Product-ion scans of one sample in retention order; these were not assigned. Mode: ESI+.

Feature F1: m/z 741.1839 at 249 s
(459.379, 64), (442.372, 66), (441.367, 199), (424.360, 57), (423.357, 131), (389.188, 78), (375.207, 39), (288.045, 59), (287.043, 413), (207.157, 45), (203.162, 52), (148.024, 114), (147.021, 999), (119.023, 57)

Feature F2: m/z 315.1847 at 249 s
(300.052, 95), (187.092, 58), (187.055, 64), (163.090, 127), (161.075, 56), (149.073, 117), (148.061, 87), (147.058, 999), (145.078, 58), (145.042, 47), (133.077, 65), (119.059, 51), (119.023, 49), (109.074, 48)

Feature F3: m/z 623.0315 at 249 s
(623.032, 999), (558.015, 274), (541.006, 89), (540.004, 880), (477.986, 345), (475.990, 177), (457.981, 65), (455.983, 156), (415.966, 104), (413.972, 105), (393.963, 182), (351.951, 74), (331.944, 94), (289.932, 50)

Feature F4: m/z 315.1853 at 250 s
(213.074, 49), (187.093, 57), (187.056, 47), (171.060, 49), (163.090, 143), (161.075, 55), (149.073, 124), (148.061, 105), (147.057, 999), (145.078, 58), (133.077, 64), (119.059, 59), (119.023, 55), (109.074, 65)

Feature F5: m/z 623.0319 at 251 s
(623.033, 999), (558.015, 292), (541.004, 101), (540.004, 884), (477.985, 340), (475.989, 176), (457.978, 53), (455.983, 150), (415.967, 123), (413.971, 120), (393.964, 206), (351.952, 65), (331.945, 101), (289.932, 59)

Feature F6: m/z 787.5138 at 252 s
(394.252, 105), (377.245, 53), (376.241, 204), (350.256, 46), (349.248, 243), (348.245, 999), (301.206, 111), (273.209, 87), (266.162, 157), (252.146, 42), (214.127, 130), (200.110, 73), (149.110, 50), (121.076, 75)

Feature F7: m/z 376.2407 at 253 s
(301.206, 999), (273.209, 847), (255.197, 705), (175.129, 714), (161.111, 648), (159.095, 878), (149.111, 634), (147.094, 880), (135.092, 779), (133.077, 633), (121.075, 865), (119.059, 673), (109.074, 575), (107.058, 572)

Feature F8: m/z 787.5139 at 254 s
(394.252, 105), (377.244, 52), (376.241, 213), (350.255, 41), (349.248, 243), (348.245, 999), (301.206, 118), (273.209, 91), (266.162, 162), (252.145, 39), (214.127, 140), (200.110, 77), (149.110, 55), (121.076, 81)

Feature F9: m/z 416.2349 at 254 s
(416.231, 999), (399.167, 61), (388.212, 53), (387.161, 85), (386.157, 78), (385.148, 158), (373.194, 47), (372.135, 221), (371.131, 971), (161.072, 46), (147.057, 43), (145.079, 69), (109.074, 51), (107.059, 54)

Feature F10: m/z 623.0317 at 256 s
(623.032, 999), (558.015, 292), (541.007, 100), (540.005, 872), (477.985, 299), (475.990, 176), (457.978, 48), (455.983, 173), (415.966, 119), (413.972, 132), (393.964, 198), (351.952, 73), (331.945, 104), (289.932, 57)

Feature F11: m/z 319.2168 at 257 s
(317.201, 668), (271.193, 330), (255.197, 427), (253.182, 356), (173.112, 999), (163.090, 321), (159.095, 359), (149.073, 571), (147.094, 567), (133.077, 351), (123.091, 396), (121.075, 435), (109.073, 333), (107.058, 364)

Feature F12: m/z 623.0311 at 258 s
(623.032, 999), (558.015, 290), (541.007, 96), (540.005, 833), (477.985, 347), (475.990, 183), (457.981, 49), (455.982, 164), (415.966, 119), (413.972, 148), (393.964, 202), (351.952, 66), (331.944, 113), (289.932, 49)

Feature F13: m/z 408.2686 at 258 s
(362.260, 999), (301.205, 514), (273.208, 842), (255.197, 431), (228.144, 312), (191.124, 476), (186.093, 264), (175.128, 478), (161.111, 357), (149.110, 565), (147.094, 338), (135.093, 310), (121.075, 537), (90.025, 305)

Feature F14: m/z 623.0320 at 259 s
(623.032, 999), (558.015, 273), (541.006, 83), (540.004, 886), (477.985, 306), (475.989, 187), (455.982, 147), (415.966, 98), (413.971, 125), (393.964, 171), (351.951, 79), (331.944, 86), (290.914, 37), (289.931, 48)

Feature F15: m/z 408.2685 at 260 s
(362.261, 980), (301.205, 580), (273.209, 999), (255.197, 483), (228.143, 340), (191.124, 530), (186.094, 344), (175.128, 585), (161.111, 497), (149.110, 682), (147.094, 401), (135.093, 396), (121.075, 660), (90.025, 413)

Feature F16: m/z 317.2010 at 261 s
(317.201, 130), (271.193, 184), (253.182, 120), (201.146, 105), (189.109, 114), (163.091, 129), (159.096, 106), (149.074, 999), (147.095, 103), (147.057, 123), (145.078, 95), (131.061, 117), (121.075, 149), (109.074, 98)

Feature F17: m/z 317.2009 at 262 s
(253.181, 999), (238.157, 972), (223.132, 254), (197.114, 203), (189.109, 277), (183.097, 153), (171.096, 305), (157.080, 176), (149.073, 704), (145.079, 153), (143.062, 158), (131.061, 320), (121.075, 166), (109.074, 215)

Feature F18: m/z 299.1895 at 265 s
(299.189, 311), (284.165, 60), (197.114, 93), (171.096, 47), (169.080, 73), (157.080, 34), (147.094, 62), (146.082, 97), (145.078, 999), (143.062, 32), (131.061, 158), (130.053, 49), (119.060, 54), (105.042, 38)

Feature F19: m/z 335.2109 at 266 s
(335.210, 999), (333.193, 760), (271.192, 910), (253.182, 657), (243.197, 456), (197.114, 530), (189.108, 461), (173.112, 886), (159.096, 556), (147.094, 691), (145.078, 849), (133.077, 488), (131.061, 741), (121.075, 480)

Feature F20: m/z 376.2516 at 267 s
(376.252, 999), (358.240, 31), (303.180, 69), (302.176, 335), (293.176, 177), (292.190, 275), (275.162, 92), (219.097, 24), (218.113, 86), (210.115, 31), (209.111, 204), (208.127, 40), (126.030, 25), (125.045, 24)

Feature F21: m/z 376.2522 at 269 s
(376.252, 999), (358.239, 39), (303.178, 61), (302.175, 362), (294.175, 37), (293.177, 159), (292.191, 338), (275.163, 135), (219.097, 45), (218.112, 97), (209.112, 218), (208.127, 54), (125.044, 43), (107.058, 31)

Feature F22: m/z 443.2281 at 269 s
(443.228, 999), (413.181, 15), (400.168, 28), (399.164, 104)

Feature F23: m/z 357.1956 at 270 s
(357.195, 999), (355.183, 59), (253.178, 31), (231.082, 47), (173.076, 26), (159.058, 27), (145.076, 62), (141.043, 32), (133.076, 31), (131.059, 33), (121.075, 40), (119.060, 43), (109.038, 37), (107.059, 27)

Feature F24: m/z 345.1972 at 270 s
(345.195, 65), (285.172, 62), (267.162, 90), (229.106, 143), (227.127, 102), (217.104, 42), (215.090, 106), (204.093, 106), (203.089, 999), (188.065, 90), (185.077, 48), (171.060, 340), (161.074, 64), (157.079, 56)

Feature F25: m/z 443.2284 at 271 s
(443.229, 999), (414.184, 5), (413.182, 15), (400.169, 30), (399.165, 107)

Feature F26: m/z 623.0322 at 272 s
(623.032, 999), (558.017, 297), (541.008, 84), (540.004, 905), (477.985, 317), (475.990, 174), (457.978, 47), (455.984, 175), (415.968, 120), (413.971, 120), (393.964, 183), (353.947, 56), (351.952, 62), (331.944, 107)

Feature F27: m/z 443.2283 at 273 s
(443.228, 999), (413.182, 15), (401.171, 6), (400.168, 35), (399.164, 109)

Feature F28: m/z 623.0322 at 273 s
(623.032, 999), (558.015, 297), (541.005, 99), (540.005, 917), (477.985, 328), (475.990, 193), (457.982, 50), (455.984, 173), (415.967, 116), (413.971, 143), (393.964, 212), (351.950, 85), (331.945, 105), (289.930, 54)

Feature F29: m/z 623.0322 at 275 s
(623.032, 999), (558.015, 273), (541.007, 86), (540.004, 792), (477.985, 296), (475.991, 184), (457.976, 47), (455.983, 160), (415.967, 93), (413.972, 106), (393.964, 178), (351.952, 72), (331.945, 93), (289.933, 41)

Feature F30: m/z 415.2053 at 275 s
(413.258, 22), (413.226, 32), (135.056, 187), (133.041, 27), (120.063, 112), (119.060, 999), (117.042, 23), (107.058, 107), (93.041, 20), (91.025, 30)

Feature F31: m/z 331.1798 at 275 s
(331.182, 999), (287.187, 443), (267.160, 353), (197.113, 555), (163.055, 341), (161.112, 344), (159.095, 373), (147.094, 560), (147.058, 542), (145.077, 350), (133.077, 347), (131.061, 383), (107.058, 350), (93.041, 359)

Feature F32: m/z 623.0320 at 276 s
(623.032, 999), (558.015, 306), (541.008, 100), (540.004, 870), (477.986, 342), (475.990, 181), (457.980, 56), (455.983, 166), (415.966, 120), (413.972, 110), (393.965, 168), (351.952, 74), (331.944, 92), (289.930, 56)

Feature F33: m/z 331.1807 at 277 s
(287.189, 770), (267.161, 673), (203.089, 605), (197.114, 999), (187.056, 596), (173.112, 721), (171.098, 971), (155.063, 650), (147.094, 949), (145.078, 907), (133.077, 725), (121.075, 696), (119.060, 597), (105.042, 690)

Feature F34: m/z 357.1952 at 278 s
(357.195, 999), (355.180, 80), (253.180, 46), (201.146, 45), (175.090, 47), (161.111, 56), (149.110, 72), (147.094, 83), (145.078, 58), (135.094, 61), (133.077, 49), (121.075, 45), (95.056, 59), (93.040, 52)

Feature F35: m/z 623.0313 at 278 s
(623.032, 999), (558.014, 305), (541.008, 96), (540.003, 874), (477.986, 326), (475.992, 175), (457.977, 65), (455.983, 179), (415.967, 128), (413.970, 132), (393.965, 191), (351.952, 78), (331.944, 106), (289.931, 72)

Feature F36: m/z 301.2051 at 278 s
(253.181, 999), (211.131, 605), (199.131, 233), (197.115, 493), (173.112, 305), (171.096, 276), (169.080, 394), (159.094, 410), (155.064, 837), (145.078, 381), (143.062, 291), (133.077, 512), (131.061, 603), (121.075, 242)

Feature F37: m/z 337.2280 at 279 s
(301.205, 558), (291.220, 785), (283.193, 316), (273.208, 370), (255.197, 337), (175.128, 439), (161.111, 805), (149.110, 999), (147.094, 491), (135.093, 736), (123.091, 313), (121.075, 609), (109.074, 323), (107.058, 346)

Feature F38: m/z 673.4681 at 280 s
(338.232, 129), (337.228, 516), (320.221, 116), (319.216, 470), (302.208, 212), (301.205, 866), (292.223, 219), (291.220, 999), (283.193, 76), (273.208, 285), (255.197, 74), (209.136, 85), (149.110, 98), (135.093, 85)

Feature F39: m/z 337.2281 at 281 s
(301.205, 521), (291.220, 688), (283.194, 324), (273.209, 399), (255.197, 339), (175.128, 318), (161.111, 703), (149.110, 999), (147.094, 464), (135.093, 639), (123.091, 324), (121.075, 612), (109.074, 346), (107.058, 332)

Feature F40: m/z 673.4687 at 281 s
(338.231, 126), (337.228, 482), (320.221, 101), (319.217, 437), (302.209, 185), (301.205, 824), (292.224, 202), (291.220, 999), (283.194, 70), (273.209, 265), (255.197, 73), (209.136, 75), (149.110, 103), (135.092, 75)

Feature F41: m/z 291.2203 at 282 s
(175.129, 170), (161.111, 237), (159.095, 141), (149.110, 999), (147.094, 313), (145.077, 145), (135.093, 510), (121.075, 579), (119.059, 242), (109.074, 223), (107.057, 445), (105.041, 223), (95.056, 261), (93.040, 465)

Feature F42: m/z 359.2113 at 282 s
(359.212, 71), (357.195, 123), (350.199, 66), (349.195, 98), (344.080, 137), (343.073, 68), (332.189, 36), (331.061, 35), (330.059, 184), (329.056, 999), (326.070, 82), (315.074, 64), (301.058, 146), (121.002, 42)

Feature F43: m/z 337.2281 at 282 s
(301.205, 436), (291.220, 656), (283.193, 256), (273.209, 302), (255.197, 279), (175.128, 414), (161.111, 745), (149.110, 999), (147.094, 461), (135.092, 593), (123.091, 303), (121.075, 674), (109.074, 331), (107.058, 367)

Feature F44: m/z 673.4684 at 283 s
(671.356, 118), (359.212, 147), (357.195, 193), (337.228, 552), (333.195, 145), (331.180, 152), (319.217, 414), (318.289, 180), (302.208, 181), (301.205, 780), (292.222, 329), (291.220, 999), (273.208, 295), (135.092, 149)

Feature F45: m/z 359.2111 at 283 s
(357.194, 178), (345.086, 39), (344.079, 104), (343.070, 59), (330.058, 152), (329.056, 999), (327.073, 45), (326.067, 60), (315.070, 50), (301.059, 138), (299.046, 38), (147.094, 30), (121.002, 44), (95.058, 27)

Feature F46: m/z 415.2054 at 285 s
(159.093, 29), (159.055, 49), (149.109, 37), (145.077, 32), (143.063, 43), (135.056, 163), (133.078, 45), (133.041, 122), (131.060, 34), (120.063, 91), (119.059, 999), (107.057, 132), (91.027, 40), (81.039, 42)

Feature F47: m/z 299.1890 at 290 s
(253.181, 929), (213.110, 221), (211.131, 577), (197.114, 429), (183.097, 282), (173.112, 249), (171.096, 211), (169.081, 322), (159.096, 383), (155.063, 999), (145.078, 184), (133.077, 456), (131.061, 279), (117.043, 207)

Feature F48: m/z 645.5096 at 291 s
(324.252, 121), (323.249, 470), (306.239, 94), (305.236, 487), (287.226, 157), (278.244, 223), (277.240, 999), (259.228, 160), (181.102, 139), (177.143, 64), (163.126, 104), (149.110, 226), (143.119, 64), (135.093, 185)

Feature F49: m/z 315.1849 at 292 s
(315.185, 136), (269.177, 49), (227.127, 89), (213.110, 157), (209.115, 60), (199.094, 149), (188.096, 107), (187.093, 999), (173.076, 41), (171.060, 137), (157.043, 62), (147.057, 82), (145.042, 71), (131.061, 59)

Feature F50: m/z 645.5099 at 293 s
(337.168, 197), (333.195, 403), (331.179, 238), (323.247, 438), (316.188, 226), (315.185, 999), (305.236, 413), (287.226, 160), (278.244, 183), (277.240, 825), (259.228, 146), (187.092, 202), (181.102, 150), (149.110, 187)

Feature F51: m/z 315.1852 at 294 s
(315.185, 105), (269.177, 41), (227.127, 75), (213.111, 174), (209.115, 61), (199.094, 160), (188.096, 116), (187.093, 999), (173.075, 48), (171.060, 154), (157.043, 80), (147.058, 96), (145.042, 86), (131.061, 65)

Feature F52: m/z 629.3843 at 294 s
(317.196, 39), (316.189, 229), (315.185, 999), (269.178, 52), (227.127, 21), (188.096, 32), (187.093, 296)

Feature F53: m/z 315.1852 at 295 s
(315.185, 106), (269.177, 44), (227.127, 70), (213.111, 153), (209.115, 61), (199.094, 163), (188.096, 114), (187.093, 999), (173.076, 42), (171.060, 145), (157.043, 78), (147.058, 84), (145.042, 81), (131.061, 55)

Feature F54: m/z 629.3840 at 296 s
(317.197, 55), (316.189, 232), (315.185, 999), (269.177, 58), (188.097, 40), (187.093, 321)

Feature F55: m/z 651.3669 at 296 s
(649.397, 21), (649.357, 27), (340.188, 21), (339.181, 101), (338.229, 20), (338.172, 232), (337.226, 75), (337.168, 999), (335.210, 87), (334.194, 27), (333.194, 44), (315.184, 34), (271.191, 21), (269.177, 25)

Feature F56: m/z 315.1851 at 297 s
(315.186, 111), (282.077, 245), (271.193, 273), (213.110, 158), (199.093, 187), (196.981, 158), (188.097, 96), (187.093, 999), (171.059, 190), (157.043, 87), (149.074, 145), (147.058, 196), (131.061, 109), (109.074, 269)

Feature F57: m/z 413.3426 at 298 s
(371.211, 96), (353.307, 69), (292.288, 61), (268.294, 58), (171.099, 54), (159.096, 66), (149.073, 66), (147.093, 60), (135.092, 59), (133.041, 273), (109.075, 59), (107.058, 55), (85.009, 999), (81.038, 60)

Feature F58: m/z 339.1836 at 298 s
(339.184, 999), (323.190, 167), (295.192, 65), (275.188, 82), (235.149, 77), (201.107, 58), (161.112, 60), (149.110, 64), (139.035, 73), (136.019, 113), (131.061, 75), (124.089, 58), (119.060, 87), (95.057, 63)

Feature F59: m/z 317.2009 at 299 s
(317.201, 366), (271.192, 332), (269.178, 88), (253.180, 97), (189.108, 129), (187.093, 240), (149.074, 999), (147.058, 173), (145.078, 89), (133.077, 129), (109.074, 356), (107.058, 94), (107.021, 129), (105.042, 88)

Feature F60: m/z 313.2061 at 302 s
(313.206, 254), (253.181, 70), (238.157, 117), (197.115, 72), (187.094, 54), (171.096, 62), (159.096, 74), (149.074, 99), (147.094, 91), (147.058, 55), (146.081, 99), (145.078, 999), (131.061, 56), (105.042, 60)

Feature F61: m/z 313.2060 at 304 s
(313.207, 228), (265.145, 118), (253.182, 120), (238.157, 81), (223.095, 128), (197.115, 89), (171.095, 78), (159.096, 101), (147.095, 112), (147.058, 97), (146.082, 107), (145.078, 999), (131.061, 67), (95.056, 76)

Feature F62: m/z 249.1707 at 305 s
(249.170, 333), (194.108, 123), (193.104, 999), (177.072, 29), (175.094, 56), (148.064, 32), (138.040, 34), (137.037, 258), (133.042, 39), (125.066, 41), (124.062, 120), (107.057, 34), (93.042, 48), (79.023, 35)

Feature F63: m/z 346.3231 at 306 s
(346.322, 62), (328.312, 116), (310.299, 271), (298.300, 85), (292.288, 89), (282.267, 71), (264.255, 50), (148.024, 55), (147.021, 999), (119.023, 205), (107.058, 71), (95.056, 50), (93.041, 57), (86.031, 54)

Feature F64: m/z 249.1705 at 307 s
(249.170, 452), (194.107, 137), (193.104, 999), (175.089, 65), (148.063, 63), (137.036, 377), (131.061, 39), (124.062, 203), (93.042, 53)

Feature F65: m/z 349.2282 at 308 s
(329.316, 56), (311.301, 48), (271.191, 43), (161.112, 63), (151.088, 43), (148.025, 92), (147.093, 56), (147.022, 999), (143.061, 47), (121.078, 53), (119.024, 224), (95.056, 70), (91.023, 64), (81.038, 44)

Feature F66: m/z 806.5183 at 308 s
(806.518, 999), (778.528, 6), (335.209, 7), (317.202, 5), (184.054, 5)

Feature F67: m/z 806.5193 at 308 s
(806.519, 999), (803.478, 5), (778.523, 9), (471.340, 6), (317.198, 12), (184.054, 7)

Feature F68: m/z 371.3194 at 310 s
(371.318, 202), (311.301, 278), (310.300, 940), (296.285, 207), (292.288, 561), (282.303, 163), (269.291, 173), (268.287, 999), (149.111, 224), (109.075, 187), (107.058, 177), (97.036, 311), (95.055, 205), (89.005, 333)

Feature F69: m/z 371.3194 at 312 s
(311.300, 255), (310.300, 999), (293.284, 154), (292.287, 558), (269.290, 167), (268.287, 733), (149.111, 181), (135.093, 169), (107.058, 185), (97.036, 196), (96.052, 137), (95.057, 218), (89.005, 335), (83.054, 167)

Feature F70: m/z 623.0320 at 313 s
(623.032, 985), (558.015, 305), (541.007, 112), (540.004, 999), (477.985, 329), (475.989, 200), (457.976, 56), (455.983, 201), (415.967, 118), (413.971, 129), (393.964, 189), (351.952, 68), (333.940, 45), (331.944, 79)

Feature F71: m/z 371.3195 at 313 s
(311.300, 230), (310.300, 999), (293.277, 157), (292.288, 571), (268.288, 738), (149.110, 222), (135.092, 131), (121.076, 147), (109.074, 209), (107.058, 131), (97.035, 242), (95.057, 157), (89.004, 245), (81.039, 138)

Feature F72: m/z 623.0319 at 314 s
(623.031, 999), (558.016, 267), (541.008, 71), (540.004, 887), (477.986, 331), (475.990, 190), (457.978, 43), (455.983, 190), (415.967, 117), (413.971, 126), (393.964, 189), (351.952, 88), (331.944, 108), (289.932, 68)

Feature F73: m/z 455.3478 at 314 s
(455.346, 849), (437.337, 803), (215.162, 777), (203.161, 943), (189.145, 873), (175.128, 862), (163.127, 708), (161.110, 776), (149.110, 999), (147.094, 983), (135.094, 694), (133.077, 986), (119.060, 701), (107.058, 888)

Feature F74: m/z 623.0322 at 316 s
(623.033, 999), (558.015, 264), (541.009, 82), (540.004, 789), (477.986, 290), (475.991, 184), (455.983, 155), (415.966, 121), (413.971, 109), (393.963, 173), (351.952, 72), (331.944, 82), (322.233, 113), (321.230, 225)

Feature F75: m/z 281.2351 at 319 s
(161.111, 124), (149.001, 999), (147.094, 150), (135.093, 102), (133.077, 277), (121.075, 171), (119.059, 237), (109.074, 197), (105.042, 110), (95.057, 313), (93.041, 201), (91.025, 138), (83.054, 136), (81.039, 125)

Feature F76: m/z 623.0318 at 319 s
(623.032, 999), (558.016, 326), (541.006, 92), (540.005, 881), (477.986, 340), (475.989, 178), (457.978, 50), (455.983, 161), (415.967, 115), (413.971, 103), (393.965, 202), (351.950, 68), (331.945, 95), (289.930, 58)

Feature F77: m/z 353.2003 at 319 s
(353.199, 999), (338.365, 51), (299.156, 51), (282.269, 75), (161.075, 74), (147.095, 50), (147.058, 94), (143.062, 66), (133.076, 56), (123.090, 80), (107.058, 85), (93.040, 51), (83.056, 52), (81.038, 54)

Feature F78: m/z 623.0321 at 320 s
(623.032, 999), (558.016, 320), (541.007, 114), (540.005, 886), (477.987, 345), (475.990, 178), (457.979, 61), (455.984, 170), (415.965, 113), (413.970, 132), (393.964, 190), (351.952, 90), (331.945, 109), (289.933, 58)

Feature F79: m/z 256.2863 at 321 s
(256.287, 999), (185.113, 74), (174.115, 50), (173.110, 124), (143.062, 86), (131.060, 111), (109.074, 44), (71.053, 56)

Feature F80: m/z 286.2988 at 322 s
(286.299, 999), (269.292, 33), (268.287, 276), (183.100, 12), (171.096, 12), (147.090, 13), (143.062, 18), (131.060, 17), (121.076, 12), (107.057, 15), (105.042, 16), (93.041, 12), (85.070, 17), (58.029, 12)

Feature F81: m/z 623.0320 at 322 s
(623.032, 999), (558.015, 259), (541.006, 99), (540.004, 852), (477.986, 274), (475.990, 184), (455.983, 164), (415.968, 95), (413.972, 109), (393.964, 200), (351.951, 69), (331.945, 81), (319.213, 66), (289.930, 62)

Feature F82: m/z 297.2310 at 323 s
(251.223, 151), (184.122, 112), (183.119, 999), (169.138, 278), (153.105, 311), (135.092, 176), (121.076, 135), (109.074, 203), (107.058, 162), (95.056, 341), (93.041, 217), (83.055, 128), (81.039, 224), (79.022, 84)

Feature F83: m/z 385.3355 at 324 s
(385.335, 313), (311.299, 268), (310.300, 673), (293.279, 103), (292.288, 390), (269.290, 182), (268.287, 999), (149.109, 102), (109.074, 134), (103.022, 116), (97.072, 108), (97.035, 101), (95.056, 112), (83.055, 98)

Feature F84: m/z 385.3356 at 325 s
(385.335, 233), (311.299, 254), (310.300, 641), (293.281, 92), (292.289, 333), (269.290, 218), (268.287, 999), (149.110, 100), (109.074, 135), (103.022, 95), (97.072, 106), (97.036, 114), (95.056, 143), (83.055, 92)

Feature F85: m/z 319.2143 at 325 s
(319.214, 999), (317.198, 119), (317.163, 61), (271.193, 62), (253.183, 57), (173.114, 63), (159.093, 73), (149.073, 78), (147.094, 60), (145.079, 83), (123.089, 87), (119.059, 65), (107.058, 60), (95.056, 52)

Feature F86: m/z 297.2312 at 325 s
(251.222, 152), (184.123, 99), (183.119, 999), (169.138, 237), (153.105, 311), (135.093, 200), (121.075, 141), (109.074, 212), (107.058, 147), (95.056, 329), (93.041, 180), (83.055, 90), (81.039, 171), (79.023, 119)

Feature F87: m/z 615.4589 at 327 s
(613.372, 93), (320.218, 202), (319.214, 999), (315.184, 80), (299.191, 90), (297.172, 76), (253.181, 96), (211.132, 75), (173.112, 120), (147.094, 64), (140.121, 59), (133.080, 74), (121.075, 62), (109.074, 70)

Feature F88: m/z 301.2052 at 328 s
(199.130, 80), (185.114, 111), (173.112, 297), (159.095, 329), (157.080, 74), (147.094, 141), (145.078, 137), (143.063, 85), (134.080, 83), (133.077, 999), (131.061, 365), (117.044, 251), (109.074, 120), (105.042, 94)

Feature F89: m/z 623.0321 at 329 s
(623.032, 999), (558.016, 314), (541.005, 105), (540.004, 864), (477.985, 353), (475.991, 183), (457.978, 59), (455.983, 177), (415.966, 122), (413.971, 129), (393.964, 193), (351.952, 94), (331.943, 77), (289.933, 74)

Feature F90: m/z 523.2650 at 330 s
(523.264, 999), (521.411, 68), (521.381, 68), (521.288, 55), (227.111, 50), (184.054, 185), (177.035, 61), (171.082, 43), (161.112, 37), (147.093, 35), (145.079, 36), (109.074, 58), (105.043, 35), (104.080, 49)

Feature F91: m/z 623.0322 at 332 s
(623.031, 999), (558.016, 265), (541.008, 96), (540.004, 850), (477.987, 278), (475.990, 186), (457.976, 50), (455.984, 170), (415.967, 121), (413.971, 119), (393.964, 182), (351.952, 74), (331.946, 99), (289.932, 57)

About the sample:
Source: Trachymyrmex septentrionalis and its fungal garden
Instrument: impact HD
Run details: material: fungus garden; latitude and longitude as deposited: 34.93 N, 79.36 W; extract: dichloromethane:methanol 2:1
Data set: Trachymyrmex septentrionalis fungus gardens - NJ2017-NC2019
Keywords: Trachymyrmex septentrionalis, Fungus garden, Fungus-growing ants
